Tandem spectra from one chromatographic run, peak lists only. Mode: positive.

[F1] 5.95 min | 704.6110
mz,intensity
86.0983,3
125.0004,8
184.0733,100
185.0762,46
686.5657,13
702.3142,7

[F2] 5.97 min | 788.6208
mz,intensity
184.0733,23
603.5314,8
647.4974,2
730.5367,11
770.6117,1
788.6229,100

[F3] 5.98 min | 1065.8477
mz,intensity
184.0735,15
542.4935,5
666.4807,13
703.5737,100
704.5847,4
725.5537,73
726.5602,3
1065.8470,29

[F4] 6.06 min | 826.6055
mz,intensity
184.0734,16
768.5487,100

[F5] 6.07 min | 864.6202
mz,intensity
184.0737,10
806.5659,100
864.6149,16

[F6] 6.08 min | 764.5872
mz,intensity
184.0730,21
623.5006,14
706.5343,100

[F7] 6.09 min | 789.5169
mz,intensity
184.0731,46
185.0776,13
603.5306,9
604.5298,21
648.5059,12
725.5812,4
729.5202,15
730.5485,4
730.5939,9
731.5458,23
731.5938,100
751.5698,4

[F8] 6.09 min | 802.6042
mz,intensity
184.0730,15
619.4669,4
743.4608,4
744.5493,100
802.5977,24

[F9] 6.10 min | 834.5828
mz,intensity
184.0726,18
185.0744,2
649.5067,1
678.4653,1
689.4957,7
776.5679,38
834.5875,100

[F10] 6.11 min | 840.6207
mz,intensity
184.0737,11
782.5666,100
840.6171,20

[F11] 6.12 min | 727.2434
mz,intensity
184.0740,21
542.4864,16
543.4976,29
544.5066,54
586.4912,26
667.4886,33
668.4621,6
668.4962,100
703.5591,13
725.2455,9
725.5291,3
725.5494,8
725.5807,15

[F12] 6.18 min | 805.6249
mz,intensity
184.0734,100
600.5033,6
621.4796,7
622.4824,28
645.4829,3
745.4837,5
746.4750,33
747.5591,8
769.4698,4
782.5603,20
787.5990,3

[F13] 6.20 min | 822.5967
mz,intensity
184.0733,25
764.5523,51
806.5639,12
822.5924,100

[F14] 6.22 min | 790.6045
mz,intensity
184.0739,18
369.3507,3
732.5496,100
790.5941,23

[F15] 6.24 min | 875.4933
mz,intensity
116.9688,6
184.0737,17
195.0369,79
535.2879,3
692.4941,3
732.5621,9
771.5464,4
793.5540,13
806.5652,66
815.5637,47
817.5737,20
817.6036,20
822.3445,3
829.5480,3
875.5062,100

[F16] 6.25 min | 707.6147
mz,intensity
184.0737,100
185.0770,28
186.0774,10

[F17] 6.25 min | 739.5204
mz,intensity
59.0637,14
556.5026,60
598.4912,8
680.4950,100

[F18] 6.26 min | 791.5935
mz,intensity
184.0736,29
733.5497,6
758.5670,4
759.5665,4
782.5657,100
783.5695,89
784.5726,5

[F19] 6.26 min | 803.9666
mz,intensity
184.0734,60
185.0757,5
621.4811,7
745.4722,6
782.5648,93
783.5696,100
784.5691,27

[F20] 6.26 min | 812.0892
mz,intensity
184.0721,57
185.0783,19
186.0766,9
341.2940,4
341.3053,7
621.4707,7
627.5324,100
782.5734,93
783.5305,4
783.5679,39
783.6174,4
806.5685,79
807.5484,18
807.5740,45
807.6255,13

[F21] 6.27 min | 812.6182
mz,intensity
184.0732,17
186.0786,3
341.3057,10
627.5308,100
782.5596,8
783.5701,8
784.5800,4
806.5707,3
807.5715,6
808.5683,8

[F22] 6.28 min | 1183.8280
mz,intensity
184.0743,10
758.5654,14
759.5764,11
760.5902,6
780.5460,14
782.5737,92
783.5437,14
783.5757,20
783.5991,7
784.5809,13
792.5818,7
793.6052,8
803.6050,10
804.5468,100
805.5536,13
806.5646,22
828.5540,11
1183.8242,30

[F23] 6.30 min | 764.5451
mz,intensity
184.0728,3
579.5319,14
623.5002,100

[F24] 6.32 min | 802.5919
mz,intensity
86.0995,1
184.0731,21
185.0755,1
478.3349,2
479.3202,1
526.3187,1
526.3383,1
600.5067,1
744.5707,1
758.5572,2
782.5645,22
783.5836,1
802.5883,100

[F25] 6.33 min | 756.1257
mz,intensity
184.0731,100
185.0770,5

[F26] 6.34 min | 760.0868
mz,intensity
86.0981,3
125.0004,7
184.0732,100
185.0762,34
186.0777,6
757.1259,5

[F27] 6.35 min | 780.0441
mz,intensity
184.0731,56
185.0767,7
597.4826,6
721.4757,8
758.5630,70
759.5682,100
760.5705,46

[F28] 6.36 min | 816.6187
mz,intensity
184.0737,15
758.5653,100
816.6173,14

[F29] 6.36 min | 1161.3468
mz,intensity
184.0733,10
758.5639,69
759.5665,13
780.5496,13
781.5479,11
782.5607,100
783.5663,10
804.5451,8
805.5548,5
806.5609,12
1161.3331,9

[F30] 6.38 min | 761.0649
mz,intensity
125.0004,5
184.0737,100
185.0767,36
186.0780,18

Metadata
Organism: Homo sapiens
This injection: method: positive mode QTOF; material: fasted plasma; clinical group: bipolar disorder (type I)
Data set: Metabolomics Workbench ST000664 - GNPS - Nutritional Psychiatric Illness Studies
